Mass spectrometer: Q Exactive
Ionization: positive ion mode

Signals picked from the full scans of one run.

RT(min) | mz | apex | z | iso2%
7.25 | 661.212 | 6.4e4 | - | -
7.25 | 406.116 | 5.9e4 | - | -
7.25 | 346.054 | 5.8e4 | - | -
7.25 | 440.058 | 5.7e4 | - | -
7.27 | 540.137 | 2.9e5 | 1 | -
7.27 | 576.157 | 7.3e4 | - | -
7.30 | 134.061 | 4.4e5 | - | -
7.30 | 127.050 | 3.1e5 | - | -
7.30 | 413.120 | 2.9e5 | - | -
7.30 | 290.110 | 1.7e5 | - | -
7.30 | 194.048 | 1.3e5 | - | -
7.30 | 515.152 | 1.2e5 | - | -
7.30 | 495.055 | 1.2e5 | - | -
7.30 | 460.074 | 8.7e4 | - | -
7.30 | 539.154 | 6.9e4 | - | -
7.30 | 484.146 | 6.4e4 | - | -
7.30 | 291.070 | 4.8e4 | - | -
7.30 | 316.102 | 4.3e4 | - | -
7.30 | 163.133 | 4.1e4 | - | -
7.32 | 261.144 | 4.2e5 | - | -
7.32 | 418.076 | 3.5e5 | 1 | -
7.32 | 405.113 | 3.3e5 | - | -
7.32 | 282.083 | 3.3e5 | - | -
7.32 | 378.083 | 3.2e5 | - | -
7.32 | 139.050 | 3.1e5 | - | -
7.32 | 201.039 | 2.1e5 | - | -
7.32 | 157.061 | 1.9e5 | - | -
7.32 | 74.096 | 1.6e5 | - | -
7.32 | 315.118 | 1.1e5 | - | -
7.32 | 395.110 | 1.0e5 | - | -
7.32 | 417.079 | 1.0e5 | - | -
7.32 | 306.081 | 9.8e4 | - | -
7.32 | 377.087 | 9.4e4 | - | -
7.32 | 310.176 | 9.3e4 | - | -
7.32 | 172.060 | 7.6e4 | - | -
7.32 | 477.151 | 7.6e4 | - | -
7.32 | 151.097 | 6.1e4 | - | -
7.32 | 546.151 | 4.7e4 | - | -
7.35 | 271.092 | 2.0e5 | - | -
7.35 | 189.123 | 1.7e5 | - | -
7.35 | 468.137 | 1.5e5 | - | -
7.35 | 189.039 | 1.2e5 | - | -
7.35 | 360.072 | 9.9e4 | - | -
7.35 | 370.114 | 8.6e4 | - | -
7.35 | 412.089 | 6.6e4 | - | -
7.35 | 229.082 | 6.1e4 | - | -
7.35 | 163.059 | 4.7e4 | - | -
7.35 | 342.062 | 4.0e4 | - | -
7.37 | 414.104 | 3.0e5 | 1 | -
7.37 | 217.118 | 2.4e5 | - | -
7.37 | 630.189 | 2.3e5 | - | -
7.37 | 190.107 | 2.3e5 | - | -
7.37 | 392.118 | 1.8e5 | - | -
7.37 | 270.073 | 1.6e5 | - | -
7.37 | 133.032 | 1.6e5 | - | -
7.37 | 143.045 | 1.4e5 | - | -
7.37 | 466.118 | 1.1e5 | - | -
7.37 | 369.042 | 1.1e5 | - | -
7.37 | 315.034 | 9.5e4 | - | -
7.37 | 413.108 | 8.5e4 | - | -
7.37 | 412.124 | 8.5e4 | - | -
7.37 | 326.107 | 6.6e4 | - | -
7.37 | 158.045 | 6.2e4 | - | -
7.37 | 422.109 | 6.1e4 | - | -
7.37 | 119.081 | 5.7e4 | - | -
7.37 | 244.093 | 5.4e4 | - | -
7.40 | 560.141 | 1.0e5 | - | -
7.40 | 236.057 | 6.7e4 | - | -
7.40 | 356.121 | 6.7e4 | - | -
7.40 | 526.121 | 6.0e4 | - | -
7.40 | 384.094 | 5.9e4 | - | -
7.40 | 116.084 | 5.3e4 | - | -
7.40 | 419.060 | 4.5e4 | - | -
7.40 | 204.106 | 4.3e4 | - | -
7.42 | 538.162 | 2.4e5 | - | -
7.42 | 528.135 | 2.3e5 | 1 | -
7.42 | 620.162 | 2.3e5 | 1 | -
7.42 | 638.174 | 2.3e5 | 1 | -
7.42 | 577.168 | 1.8e5 | - | -
7.42 | 587.196 | 1.7e5 | - | -
7.42 | 570.168 | 1.1e5 | - | -
7.42 | 605.151 | 9.7e4 | - | -
7.42 | 366.148 | 5.6e4 | - | -
7.42 | 333.129 | 5.3e4 | - | -
7.42 | 610.177 | 5.0e4 | - | -
7.42 | 231.124 | 4.1e4 | - | -
7.42 | 647.201 | 4.1e4 | - | -
7.45 | 606.147 | 4.7e5 | 1 | -
7.45 | 127.076 | 4.5e5 | - | -
7.45 | 168.069 | 3.6e5 | - | -
7.45 | 147.044 | 3.4e5 | - | -
7.45 | 119.049 | 2.9e5 | - | -
7.45 | 648.200 | 2.3e5 | - | -
7.45 | 446.058 | 2.3e5 | - | -
7.45 | 176.092 | 1.9e5 | - | -
7.45 | 205.191 | 1.9e5 | - | -
7.45 | 229.154 | 1.8e5 | - | -
7.45 | 275.087 | 1.4e5 | - | -
7.45 | 155.010 | 1.3e5 | - | -
7.45 | 598.163 | 1.3e5 | - | -
7.45 | 233.135 | 9.9e4 | - | -
7.45 | 129.092 | 9.8e4 | - | -
7.45 | 347.097 | 9.7e4 | - | -
7.45 | 218.047 | 8.6e4 | - | -
7.45 | 118.065 | 7.3e4 | - | -
7.45 | 343.233 | 6.3e4 | - | -
7.45 | 383.150 | 6.1e4 | - | -
7.45 | 214.099 | 5.8e4 | - | -
7.45 | 592.168 | 5.7e4 | - | -
7.45 | 91.054 | 5.7e4 | - | -
7.45 | 557.163 | 5.3e4 | - | -
7.45 | 237.196 | 5.2e4 | - | -
7.45 | 412.108 | 4.5e4 | - | -
7.47 | 423.092 | 4.8e5 | - | -
7.47 | 156.075 | 2.8e5 | - | -
7.47 | 173.081 | 2.0e5 | - | -
7.47 | 144.096 | 1.7e5 | - | -
7.47 | 171.076 | 1.6e5 | - | -
7.47 | 469.037 | 1.5e5 | - | -
7.47 | 588.136 | 1.2e5 | - | -
7.47 | 615.173 | 1.1e5 | - | -
7.47 | 633.200 | 1.0e5 | - | -
7.47 | 230.066 | 8.8e4 | - | -
7.47 | 194.113 | 8.2e4 | - | -
7.47 | 289.072 | 7.4e4 | - | -
7.47 | 142.096 | 7.4e4 | - | -
7.47 | 150.076 | 7.1e4 | - | -
7.47 | 462.160 | 7.0e4 | - | -
7.47 | 183.078 | 6.9e4 | - | -
7.47 | 223.108 | 6.8e4 | - | -
7.47 | 428.083 | 6.3e4 | - | -
7.47 | 125.090 | 4.9e4 | - | -
7.47 | 155.070 | 4.2e4 | - | -
7.49 | 122.081 | 1.9e5 | - | -
7.49 | 453.173 | 7.5e4 | - | -
7.49 | 273.038 | 7.2e4 | - | -
7.49 | 272.076 | 6.4e4 | - | -
7.49 | 485.069 | 4.3e4 | - | -
7.52 | 448.058 | 1.7e5 | - | -
7.52 | 786.163 | 1.5e5 | 1 | -
7.52 | 623.173 | 1.1e5 | - | -
7.52 | 274.055 | 9.9e4 | - | -
7.52 | 445.108 | 6.8e4 | - | -
7.52 | 124.048 | 6.2e4 | - | -
7.52 | 181.061 | 5.1e4 | - | -
7.52 | 141.018 | 5.0e4 | - | -
7.52 | 193.143 | 4.7e4 | - | -
7.54 | 115.039 | 3.4e5 | - | -
7.54 | 366.096 | 2.4e5 | - | -
7.54 | 429.044 | 1.7e5 | - | -
7.54 | 463.029 | 1.4e5 | - | -
7.54 | 265.103 | 1.2e5 | - | -
7.54 | 197.045 | 1.2e5 | - | -
7.54 | 544.132 | 1.1e5 | - | -
7.54 | 198.076 | 7.4e4 | - | -
7.54 | 480.115 | 6.9e4 | - | -
7.54 | 153.066 | 6.5e4 | - | -
7.54 | 75.055 | 6.4e4 | - | -
7.54 | 174.076 | 5.8e4 | - | -
7.54 | 253.111 | 5.0e4 | - | -
7.54 | 450.140 | 4.5e4 | - | -
7.54 | 366.052 | 4.4e4 | - | -
7.54 | 160.133 | 4.3e4 | - | -
7.57 | 382.134 | 3.0e5 | - | -
7.57 | 451.136 | 1.7e5 | 1 | -
7.57 | 279.071 | 1.1e5 | - | -
7.57 | 199.071 | 1.1e5 | - | -
7.57 | 517.097 | 9.2e4 | - | -
7.57 | 263.061 | 9.1e4 | - | -
7.57 | 263.064 | 7.1e4 | - | -
7.57 | 292.102 | 5.5e4 | - | -
7.57 | 202.119 | 5.3e4 | - | -
7.57 | 731.104 | 4.8e4 | - | -
7.57 | 170.081 | 4.8e4 | - | -
7.57 | 103.058 | 4.7e4 | - | -
7.57 | 85.028 | 4.4e4 | - | -
7.57 | 130.086 | 4.1e4 | - | -
7.59 | 257.038 | 6.0e4 | - | -
7.59 | 183.029 | 4.9e4 | - | -
7.59 | 449.059 | 4.5e4 | - | -
7.62 | 389.118 | 3.4e5 | 1 | -
7.62 | 246.069 | 3.0e5 | - | -
7.62 | 148.097 | 1.7e5 | - | -
7.62 | 227.055 | 1.2e5 | - | -
7.62 | 367.049 | 9.9e4 | - | -
7.62 | 188.092 | 6.7e4 | - | -
7.62 | 160.061 | 6.1e4 | - | -
7.62 | 159.077 | 5.5e4 | - | -
7.64 | 308.133 | 3.4e5 | - | -
7.64 | 399.146 | 3.3e5 | - | -
7.64 | 204.098 | 1.9e5 | - | -
7.64 | 322.076 | 9.7e4 | - | -
7.64 | 152.057 | 9.2e4 | - | -
7.64 | 426.093 | 6.7e4 | - | -
7.64 | 160.097 | 6.4e4 | - | -
7.64 | 333.092 | 6.3e4 | - | -
7.64 | 308.116 | 5.3e4 | - | -
7.64 | 383.137 | 5.2e4 | - | -
7.64 | 326.084 | 5.1e4 | - | -
7.64 | 152.047 | 4.9e4 | - | -
7.64 | 537.166 | 4.9e4 | - | -
7.64 | 296.131 | 3.9e4 | - | -
7.67 | 351.103 | 3.4e5 | 1 | -
7.67 | 366.139 | 1.6e5 | 1 | -
7.67 | 280.136 | 6.9e4 | - | -
7.67 | 138.076 | 6.5e4 | - | -
7.67 | 329.122 | 4.7e4 | - | -
7.67 | 301.031 | 4.6e4 | - | -
7.67 | 227.076 | 4.4e4 | - | -
7.67 | 235.100 | 4.3e4 | - | -
7.69 | 177.062 | 2.1e5 | - | -
7.69 | 150.128 | 8.3e4 | - | -
7.69 | 119.034 | 6.3e4 | - | -
7.69 | 328.123 | 4.0e4 | - | -
7.72 | 380.155 | 1.3e5 | - | -
7.74 | 386.168 | 1.5e5 | - | -
7.74 | 216.087 | 8.7e4 | - | -
7.77 | 246.001 | 3.3e5 | - | -
7.77 | 325.124 | 2.4e5 | - | -
7.77 | 327.103 | 2.4e5 | - | -
7.77 | 226.075 | 2.1e5 | - | -
7.77 | 458.130 | 1.2e5 | - | -
7.77 | 405.082 | 6.1e4 | - | -
7.77 | 302.136 | 5.9e4 | - | -
7.77 | 147.092 | 5.7e4 | - | -
7.77 | 123.097 | 4.3e4 | - | -
7.77 | 302.086 | 4.0e4 | - | -
7.79 | 252.107 | 4.7e5 | - | -
7.79 | 441.116 | 3.8e5 | - | -
7.79 | 323.108 | 2.8e5 | - | -
7.79 | 331.137 | 2.6e5 | - | -
7.79 | 253.103 | 2.5e5 | - | -
7.79 | 446.071 | 1.9e5 | - | -
7.79 | 261.083 | 8.2e4 | - | -
7.79 | 230.113 | 6.7e4 | - | -
7.79 | 237.196 | 4.9e4 | - | -
7.79 | 309.129 | 4.6e4 | - | -
7.79 | 364.156 | 4.4e4 | - | -
7.82 | 459.126 | 4.5e5 | 1 | -
7.82 | 277.089 | 2.4e5 | - | -
7.82 | 406.078 | 2.1e5 | 1 | -
7.82 | 463.086 | 1.7e5 | - | -
7.82 | 195.038 | 1.4e5 | - | -
7.82 | 445.075 | 8.2e4 | - | -
7.82 | 218.113 | 7.0e4 | - | -
7.82 | 427.099 | 6.0e4 | - | -
7.82 | 247.057 | 5.2e4 | - | -
7.82 | 284.098 | 4.8e4 | - | -
7.82 | 417.209 | 4.6e4 | - | -
7.84 | 288.119 | 3.5e5 | - | -
7.84 | 423.105 | 1.2e5 | - | -
7.84 | 138.091 | 5.2e4 | - | -
7.84 | 354.127 | 5.2e4 | - | -
7.84 | 222.043 | 4.1e4 | - | -
7.87 | 274.103 | 2.3e5 | - | -
7.87 | 440.119 | 1.2e5 | - | -
7.87 | 388.067 | 1.2e5 | - | -
7.87 | 257.026 | 8.6e4 | - | -
7.87 | 178.159 | 6.3e4 | - | -
7.87 | 274.187 | 5.8e4 | - | -
7.87 | 480.055 | 5.8e4 | - | -
7.87 | 561.158 | 4.7e4 | - | -
7.87 | 324.111 | 4.6e4 | - | -
7.87 | 294.132 | 4.4e4 | - | -
7.89 | 349.087 | 1.7e5 | - | -
7.89 | 201.087 | 1.5e5 | - | -
7.89 | 322.124 | 1.0e5 | - | -
7.89 | 231.109 | 7.3e4 | - | -
7.89 | 255.008 | 5.7e4 | - | -
7.92 | 385.128 | 2.1e5 | 1 | -
7.92 | 106.086 | 1.5e5 | - | -
7.92 | 276.119 | 5.1e4 | - | -
7.92 | 163.133 | 4.2e4 | - | -
7.95 | 74.023 | 8.9e4 | - | -
7.95 | 164.143 | 5.7e4 | - | -
7.95 | 316.113 | 4.6e4 | - | -
7.95 | 236.014 | 4.3e4 | - | -
7.97 | 213.123 | 1.7e5 | - | -
7.97 | 230.186 | 1.5e5 | - | -
7.97 | 224.128 | 1.3e5 | - | -
7.97 | 116.104 | 1.3e5 | - | -
7.97 | 117.068 | 1.1e5 | - | -
7.97 | 116.038 | 1.1e5 | - | -
7.97 | 163.108 | 1.1e5 | - | -
7.97 | 486.063 | 9.4e4 | - | -
7.97 | 350.101 | 7.7e4 | - | -
7.97 | 146.165 | 6.7e4 | - | -
7.97 | 175.035 | 6.2e4 | - | -
7.97 | 354.043 | 6.2e4 | - | -
7.97 | 313.127 | 4.3e4 | - | -
7.97 | 409.089 | 4.1e4 | - | -
7.97 | 155.107 | 4.0e4 | - | -
7.99 | 116.078 | 6.6e4 | - | -
7.99 | 410.073 | 5.4e4 | - | -
7.99 | 306.129 | 4.7e4 | - | -
7.99 | 117.077 | 4.2e4 | - | -
8.02 | 167.052 | 1.3e5 | - | -
8.02 | 164.067 | 1.2e5 | - | -
8.02 | 166.059 | 1.2e5 | - | -
8.02 | 161.056 | 9.1e4 | - | -
8.02 | 194.049 | 8.9e4 | - | -
8.02 | 218.987 | 5.3e4 | - | -
8.02 | 193.083 | 4.3e4 | - | -
8.02 | 371.315 | 4.2e4 | - | -
8.04 | 166.046 | 1.4e5 | - | -
8.04 | 172.059 | 1.3e5 | - | -
8.04 | 188.035 | 9.6e4 | - | -
8.04 | 320.072 | 5.5e4 | - | -
8.04 | 146.081 | 4.7e4 | - | -
8.07 | 167.053 | 1.5e5 | - | -
8.07 | 592.994 | 1.0e5 | - | -
8.07 | 153.040 | 7.8e4 | - | -
8.07 | 213.160 | 5.4e4 | - | -
8.09 | 244.129 | 2.8e5 | - | -
8.09 | 77.027 | 2.6e5 | - | -
8.09 | 74.023 | 2.1e5 | - | -
8.09 | 173.066 | 2.0e5 | - | -
8.09 | 171.070 | 1.6e5 | - | -
8.09 | 123.040 | 1.2e5 | - | -
8.09 | 75.026 | 8.7e4 | - | -
8.09 | 173.073 | 7.7e4 | - | -
8.09 | 367.093 | 7.1e4 | - | -
8.09 | 261.108 | 6.9e4 | - | -
8.09 | 113.107 | 6.9e4 | - | -
8.09 | 177.160 | 5.6e4 | - | -
8.09 | 392.060 | 5.6e4 | - | -
8.09 | 207.124 | 5.4e4 | - | -
8.09 | 271.151 | 5.4e4 | - | -
8.09 | 377.140 | 5.3e4 | - | -
8.09 | 231.144 | 5.1e4 | - | -
8.09 | 173.059 | 4.8e4 | - | -
8.12 | 442.978 | 3.1e5 | 1 | -
8.12 | 279.046 | 1.7e5 | - | -
8.12 | 78.036 | 1.0e5 | - | -
8.12 | 156.039 | 1.0e5 | - | -
8.12 | 107.065 | 8.8e4 | - | -
8.12 | 575.968 | 5.6e4 | - | -
8.12 | 419.060 | 5.3e4 | - | -
8.14 | 172.075 | 1.2e5 | - | -
8.14 | 257.038 | 8.6e4 | - | -
8.14 | 312.996 | 7.1e4 | - | -
8.14 | 406.132 | 6.2e4 | - | -
8.14 | 832.111 | 5.1e4 | - | -
8.14 | 248.124 | 4.4e4 | - | -
8.17 | 414.153 | 1.9e5 | - | -
8.17 | 171.051 | 1.1e5 | - | -
8.17 | 229.043 | 1.1e5 | - | -
8.17 | 413.108 | 7.7e4 | - | -
8.17 | 761.586 | 7.2e4 | - | -
8.17 | 383.152 | 7.1e4 | - | -
8.17 | 418.977 | 6.2e4 | - | -
8.17 | 789.617 | 4.4e4 | - | -
8.17 | 126.066 | 4.3e4 | - | -
8.17 | 224.113 | 4.0e4 | - | -
8.19 | 336.073 | 8.4e4 | - | -
8.19 | 331.044 | 8.3e4 | - | -
8.19 | 362.071 | 7.5e4 | - | -
8.19 | 150.076 | 7.0e4 | - | -
8.19 | 255.107 | 6.3e4 | - | -
8.19 | 373.123 | 4.6e4 | - | -
8.22 | 376.085 | 3.7e5 | - | -
8.22 | 246.072 | 3.0e5 | - | -
8.22 | 414.104 | 2.5e5 | - | -
8.22 | 279.118 | 1.6e5 | - | -
8.22 | 472.168 | 1.6e5 | - | -
8.22 | 178.123 | 1.5e5 | - | -
8.22 | 102.128 | 1.4e5 | - | -
8.22 | 163.071 | 1.2e5 | - | -
8.22 | 138.079 | 1.1e5 | - | -
8.22 | 347.088 | 1.1e5 | - | -
8.22 | 361.208 | 1.0e5 | - | -
8.22 | 272.134 | 9.3e4 | - | -
8.22 | 216.050 | 7.7e4 | - | -
8.22 | 204.064 | 6.5e4 | - | -
8.22 | 99.055 | 5.4e4 | - | -
8.22 | 168.077 | 5.2e4 | - | -
8.22 | 174.059 | 4.9e4 | - | -
8.22 | 235.056 | 4.8e4 | - | -
8.22 | 473.264 | 4.5e4 | - | -
8.22 | 301.053 | 4.4e4 | - | -
8.24 | 326.088 | 2.2e5 | - | -
8.24 | 336.092 | 2.0e5 | - | -
8.24 | 232.081 | 1.9e5 | - | -
8.24 | 294.081 | 1.7e5 | - | -
8.24 | 462.141 | 1.4e5 | - | -
8.24 | 236.150 | 1.2e5 | - | -
8.24 | 130.159 | 1.2e5 | - | -
8.24 | 378.083 | 7.7e4 | - | -
8.24 | 140.071 | 6.6e4 | - | -
8.24 | 177.088 | 6.1e4 | - | -
8.24 | 325.092 | 5.8e4 | - | -
8.24 | 188.055 | 5.6e4 | - | -
8.24 | 175.090 | 4.7e4 | - | -
8.24 | 156.066 | 4.5e4 | - | -
8.27 | 203.103 | 3.4e5 | - | -
8.27 | 248.076 | 2.3e5 | - | -
8.27 | 344.090 | 2.2e5 | - | -
8.27 | 261.061 | 1.3e5 | - | -
8.27 | 160.061 | 9.9e4 | - | -
8.27 | 438.158 | 8.1e4 | - | -
